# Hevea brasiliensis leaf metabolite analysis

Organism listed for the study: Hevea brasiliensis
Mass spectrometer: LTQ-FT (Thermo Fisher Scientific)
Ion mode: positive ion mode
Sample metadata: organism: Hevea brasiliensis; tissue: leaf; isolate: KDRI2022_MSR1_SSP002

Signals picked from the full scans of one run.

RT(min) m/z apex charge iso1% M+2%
28.11 469.168 1.2e4 1 21 -
28.11 382.029 5.7e3 - - -
28.11 229.141 3.8e3 - - -
28.11 563.202 2.9e3 - - -
28.11 298.189 2.8e3 - - -
28.14 369.118 1.1e4 - - -
28.14 369.109 2.7e3 - - -
28.17 309.004 6.5e3 - - -
28.20 539.614 4.1e3 - - -
28.23 821.391 3.5e3 - - -
28.26 311.995 1.6e4 - - -
28.26 404.227 1.3e4 - - -
28.26 305.142 6.7e3 - - -
28.26 405.196 6.2e3 - - -
28.26 405.459 5.0e3 - - -
28.26 612.290 3.6e3 - - -
28.29 271.188 2.0e4 - - -
28.29 304.641 1.1e4 2 38 -
28.29 309.991 9.7e3 - - -
28.29 249.206 6.8e3 - - -
28.29 382.029 6.6e3 - - -
28.29 559.179 5.1e3 - - -
28.29 409.179 3.5e3 - - -
28.32 387.191 4.7e3 - - -
28.32 611.278 3.8e3 - - -
28.32 822.396 3.2e3 - - -
28.35 471.154 1.2e4 - - -
28.35 553.596 1.1e4 - - -
28.35 409.172 6.8e3 - - -
28.35 388.205 6.4e3 - - -
28.35 477.171 5.1e3 - - -
28.35 609.237 3.3e3 - - -
28.35 614.205 2.9e3 - - -
28.35 813.996 2.7e3 - - -
28.39 782.324 5.1e3 - - -
28.39 266.233 5.1e3 - - -
28.39 404.217 3.7e3 - - -
28.48 305.136 5.7e3 - - -
28.48 309.004 5.7e3 - - -
28.48 787.279 5.0e3 - - -
28.48 818.915 3.0e3 - - -
28.54 653.176 1.7e4 1 34 -
28.54 591.196 1.6e4 - - -
28.54 295.603 8.4e3 - - -
28.54 501.231 8.2e3 - - -
28.54 324.602 7.9e3 - - -
28.54 591.216 7.7e3 - - -
28.54 586.241 6.2e3 - - -
28.54 551.223 3.6e3 - - -
28.54 492.339 3.5e3 - - -
28.54 609.305 3.3e3 - - -
28.57 304.635 9.0e3 - - -
28.57 496.276 8.7e3 - - -
28.57 659.192 8.2e3 - - -
28.57 295.596 5.1e3 - - -
28.57 203.096 3.2e3 - - -
28.57 324.207 3.2e3 - - -
28.57 229.141 3.2e3 - - -
28.57 844.459 3.1e3 - - -
28.61 422.239 8.0e3 - - -
28.61 453.173 6.2e3 - - -
28.64 469.354 2.2e4 - - -
28.64 405.458 5.5e3 - - -
28.64 391.284 3.5e3 - - -
28.71 540.613 1.5e4 3 85 -
28.74 540.190 7.9e3 - - -
28.74 621.206 6.7e3 1 37 -
28.78 309.004 8.2e3 - - -
28.78 477.231 6.5e3 - - -
28.78 621.190 6.4e3 - - -
28.81 271.188 2.1e4 - - -
28.81 307.994 1.8e4 1 11 -
28.81 307.998 1.8e4 - - -
28.81 304.641 1.4e4 2 32 -
28.81 208.039 1.0e4 - - -
28.81 405.208 9.1e3 2 26 -
28.81 304.634 8.6e3 - - -
28.81 610.212 7.8e3 - - -
28.81 266.233 7.6e3 - - -
28.81 405.197 6.2e3 - - -
28.81 812.420 6.1e3 - - -
28.81 405.459 5.6e3 - - -
28.81 455.249 4.9e3 - - -
28.81 819.987 4.2e3 - - -
28.81 1118.641 3.4e3 - - -
28.81 811.443 3.3e3 - - -
28.81 817.291 3.3e3 - - -
28.81 405.214 3.1e3 - - -
28.81 843.408 2.8e3 - - -
28.84 626.279 4.9e3 - - -
28.84 472.275 3.7e3 - - -
28.84 812.977 2.8e3 - - -
28.87 313.992 3.2e3 - - -
28.87 818.939 2.7e3 - - -
28.91 622.219 1.4e4 - - -
28.91 419.170 5.6e3 - - -
28.91 296.971 2.7e3 - - -
28.94 617.264 8.1e3 - - -
28.94 309.004 7.0e3 - - -
28.94 405.209 5.5e3 - - -
28.94 311.992 3.5e3 - - -
28.94 229.141 3.0e3 - - -
28.97 355.173 7.0e3 - - -
28.97 305.136 6.7e3 - - -
28.97 382.029 5.6e3 - - -
28.97 350.217 5.2e3 - - -
28.97 743.033 3.6e3 - - -
28.97 607.241 3.1e3 - - -
29.00 304.641 9.8e3 - - -
29.00 304.634 7.5e3 - - -
29.00 272.191 2.9e3 - - -
29.03 541.281 6.7e3 - - -
29.03 1125.652 4.2e3 - - -
29.07 469.354 2.2e4 - - -
29.07 415.198 8.6e3 - - -
29.07 382.029 7.0e3 - - -
29.07 405.207 6.3e3 - - -
29.07 311.001 5.9e3 - - -
29.07 405.447 4.5e3 - - -
29.10 381.036 9.7e3 - - -
29.10 249.206 7.3e3 - - -
29.10 817.991 6.5e3 - - -
29.10 787.280 4.0e3 - - -
29.10 208.036 3.2e3 - - -
29.10 381.026 3.2e3 - - -
29.10 203.097 3.0e3 - - -
29.13 311.995 1.2e4 1 18 -
29.13 203.425 2.9e3 - - -
29.16 304.634 7.6e3 - - -
29.23 423.126 1.4e4 - - -
29.29 540.190 2.2e4 - - -
29.29 469.265 6.9e3 - - -
29.29 418.171 5.9e3 - - -
29.29 491.246 5.9e3 - - -
29.29 486.291 5.5e3 - - -
29.29 612.290 4.0e3 - - -
29.29 540.170 3.6e3 - - -
29.32 266.233 5.3e3 - - -
29.35 553.254 3.0e3 - - -
29.35 607.256 2.8e3 - - -
29.38 229.141 3.6e3 - - -
29.38 551.351 3.2e3 - - -
29.41 545.200 5.9e3 - - -
29.41 540.244 4.7e3 - - -
29.41 311.001 4.2e3 - - -
29.47 621.216 9.4e3 - - -
29.47 814.973 5.7e3 - - -
29.47 818.938 3.2e3 - - -
29.50 616.260 3.3e3 - - -
29.53 540.612 1.1e4 - - -
29.53 818.984 1.1e4 - - -
29.56 816.987 1.9e4 - - -
29.56 271.188 1.9e4 - - -
29.56 208.039 6.6e3 - - -
29.56 405.208 6.3e3 2 31 -
29.56 814.945 4.6e3 - - -
29.56 608.275 4.1e3 - - -
29.56 477.231 3.3e3 - - -
29.59 304.641 1.2e4 2 33 -
29.59 304.634 8.2e3 - - -
29.59 540.593 2.9e3 - - -
29.62 391.285 2.8e3 - - -
29.65 236.184 1.8e4 - - -
29.65 309.991 1.1e4 - - -
29.65 305.136 8.7e3 - - -
29.65 405.459 6.1e3 - - -
29.65 611.262 3.8e3 - - -
29.65 852.393 3.4e3 - - -
29.65 625.266 3.3e3 - - -
29.65 614.244 3.0e3 - - -
29.65 818.915 2.9e3 - - -
29.65 376.047 2.8e3 - - -
29.68 491.336 9.0e3 1 40 -
29.68 249.206 8.5e3 - - -
29.68 305.142 7.6e3 - - -
29.68 405.208 7.6e3 2 44 -
29.68 405.196 5.8e3 - - -
29.68 382.029 5.7e3 - - -
29.68 405.447 5.4e3 - - -
29.68 266.233 5.4e3 - - -
29.68 619.200 5.0e3 - - -
29.68 579.270 4.4e3 - - -
29.72 551.212 2.0e4 - - -
29.72 591.196 1.8e4 - - -
29.72 653.176 9.7e3 - - -
29.72 371.134 9.6e3 - - -
29.72 295.603 9.1e3 - - -
29.72 309.004 6.0e3 - - -
29.72 272.191 5.9e3 - - -
29.72 415.449 4.8e3 - - -
29.75 295.597 3.6e3 - - -
29.78 1124.649 7.2e3 - - -
29.78 818.413 4.3e3 - - -
29.78 298.189 3.2e3 - - -
29.81 540.947 1.1e4 3 49 -
29.81 843.456 9.0e3 1 35 -
29.81 586.261 3.2e3 - - -
29.81 304.647 3.2e3 - - -
29.84 611.288 2.0e4 1 17 -
29.84 621.216 1.4e4 - - -
